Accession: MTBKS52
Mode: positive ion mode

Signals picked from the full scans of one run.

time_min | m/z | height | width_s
3.85 | 681.077 | 1.2e1 | 4
3.86 | 408.178 | 3.9e1 | 3
3.86 | 318.035 | 1.3e1 | 2
3.86 | 635.069 | 4.7e1 | 3
3.86 | 604.131 | 3.7e1 | 3
3.86 | 579.140 | 3.6e1 | 5
3.86 | 607.598 | 2.8e1 | 2
3.87 | 409.184 | 4.1e1 | 3
3.87 | 186.955 | 2.8e1 | 6
3.87 | 600.611 | 1.0e1 | 4
3.88 | 440.114 | 1.5e1 | 2
3.89 | 330.552 | 1.5e1 | 4
3.89 | 341.142 | 1.2e1 | 6
3.91 | 110.019 | 1.2e1 | 13
3.92 | 442.117 | 1.8e1 | 2
3.93 | 627.155 | 3.9e1 | 4
3.93 | 1277.243 | 3.7e1 | 3
3.93 | 545.046 | 3.7e1 | 2
3.93 | 662.068 | 2.0e1 | 3
3.93 | 1885.416 | 1.7e1 | 2
3.93 | 649.116 | 1.4e1 | 3
3.93 | 755.075 | 9.1e0 | 2
3.94 | 663.062 | 1.8e1 | 5
3.94 | 451.124 | 1.1e1 | 4
3.95 | 169.976 | 1.0e1 | 7
3.96 | 1000.106 | 1.0e1 | 5
3.97 | 757.213 | 4.8e1 | 3
3.97 | 640.274 | 2.3e1 | 5
3.97 | 154.993 | 1.0e1 | 3
3.98 | 115.966 | 1.0e1 | 5
3.99 | 111.987 | 1.2e1 | 7
4.00 | 582.152 | 2.9e1 | 4
4.01 | 436.970 | 1.0e1 | 4
4.01 | 479.962 | 1.0e1 | 5
4.01 | 159.968 | 8.1e0 | 6
4.02 | 431.999 | 3.9e1 | 4
4.02 | 209.156 | 3.2e1 | 3
4.02 | 112.955 | 9.1e0 | 6
4.03 | 411.191 | 2.6e1 | 3
4.03 | 115.964 | 1.1e1 | 5
4.03 | 353.054 | 4.3e1 | 6
4.03 | 653.300 | 3.3e1 | 3
4.03 | 357.111 | 2.4e1 | 3
4.03 | 432.267 | 1.3e1 | 5
4.03 | 127.076 | 9.1e0 | 4
4.04 | 158.004 | 9.1e0 | 4
4.05 | 111.985 | 1.5e1 | 3
4.05 | 156.969 | 1.2e1 | 4
4.06 | 568.172 | 3.5e1 | 4
4.07 | 595.170 | 3.2e1 | 4
4.07 | 433.113 | 2.5e1 | 2
4.08 | 1068.106 | 3.0e1 | 2
4.08 | 110.019 | 1.2e1 | 12
4.08 | 112.963 | 9.4e0 | 5
4.10 | 613.162 | 9.1e0 | 4
4.11 | 471.093 | 4.7e1 | 3
4.11 | 322.175 | 2.6e1 | 2
4.11 | 612.173 | 1.8e1 | 5
4.12 | 548.025 | 2.3e1 | 2
4.12 | 114.971 | 1.0e1 | 6
4.13 | 169.056 | 1.0e1 | 3
4.14 | 111.987 | 1.1e1 | 7
4.14 | 159.106 | 1.1e1 | 6
4.14 | 145.930 | 1.1e1 | 3
4.15 | 618.066 | 4.8e1 | 4
4.15 | 664.076 | 3.7e1 | 4
4.15 | 310.034 | 2.1e1 | 3
4.15 | 139.021 | 8.1e0 | 5
4.16 | 592.611 | 1.7e1 | 4
4.16 | 331.543 | 9.8e0 | 3
4.17 | 1183.220 | 3.5e1 | 4
4.17 | 1129.315 | 2.3e1 | 2
4.17 | 667.071 | 1.2e1 | 2
4.19 | 375.131 | 1.4e1 | 4
4.19 | 159.102 | 1.2e1 | 6
4.20 | 112.958 | 1.4e1 | 3
4.21 | 143.962 | 1.3e1 | 5
4.22 | 757.213 | 1.9e1 | 4
4.22 | 159.964 | 1.0e1 | 8
4.25 | 141.962 | 3.3e1 | 19
4.25 | 481.258 | 2.5e1 | 2
4.25 | 111.983 | 1.7e1 | 11
4.25 | 114.969 | 1.2e1 | 6
4.25 | 171.993 | 1.1e1 | 5
4.26 | 237.188 | 4.3e1 | 4
4.26 | 449.104 | 2.5e1 | 6
4.29 | 653.088 | 2.5e1 | 4
4.29 | 648.580 | 2.0e1 | 4
4.29 | 1247.256 | 1.6e1 | 3
4.29 | 649.583 | 1.4e1 | 2
4.30 | 633.117 | 2.4e1 | 5
4.30 | 652.094 | 2.1e1 | 2
4.30 | 317.059 | 1.4e1 | 4
4.30 | 563.213 | 8.5e0 | 4
4.30 | 182.973 | 1.1e1 | 4
4.32 | 111.985 | 1.4e1 | 5
4.32 | 156.965 | 1.2e1 | 4
4.33 | 169.979 | 1.4e1 | 11
4.33 | 117.931 | 8.8e0 | 5
4.36 | 111.020 | 3.6e1 | 7
